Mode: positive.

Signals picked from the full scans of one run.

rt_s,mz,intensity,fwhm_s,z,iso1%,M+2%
1020,896.785,1.5e1,4,-,-,-
1020,226.188,4.6e1,4,-,-,-
1020,339.653,3.6e1,4,-,-,-
1020,268.268,2.0e1,4,-,-,-
1020,686.443,1.9e1,3,-,-,-
1020,282.288,1.9e1,3,-,-,-
1020,732.748,1.2e1,8,-,-,-
1021,303.311,4.2e1,3,-,-,-
1021,284.188,4.0e1,3,-,-,-
1021,697.672,3.6e1,4,1,64,-
1021,173.137,2.0e1,4,-,-,-
1021,517.451,1.7e1,4,-,-,-
1021,627.559,2.1e1,6,-,-,-
1021,485.380,1.6e1,5,-,-,-
1021,975.546,1.1e1,5,-,-,-
1022,954.626,3.7e1,2,-,-,-
1022,649.650,3.6e1,5,-,-,-
1022,522.501,3.1e1,3,-,-,-
1022,229.204,2.4e1,4,-,-,-
1022,555.568,2.3e1,5,-,-,-
1022,441.332,1.2e1,4,-,-,-
1022,630.595,5.0e1,5,-,-,-
1022,498.508,2.5e1,4,-,-,-
1022,570.479,2.2e1,4,-,-,-
1022,598.628,2.2e1,5,-,-,-
1022,112.088,1.8e1,6,-,-,-
1022,933.526,1.8e1,9,1,72,-
1022,124.091,1.2e1,8,-,-,-
1023,615.566,2.6e1,9,-,-,-
1023,415.311,2.6e1,7,-,-,-
1023,523.514,2.3e1,6,-,-,-
1023,599.544,2.3e1,6,-,-,-
1023,770.640,2.2e1,6,-,-,-
1023,763.539,1.8e1,5,-,-,-
1023,624.646,4.5e1,22,1,43,-
1023,574.531,4.5e1,9,-,-,-
1023,588.547,3.8e1,5,-,-,-
1023,702.689,3.3e1,11,-,-,-
1023,682.632,3.1e1,6,-,-,-
1023,313.245,2.4e1,7,-,-,-
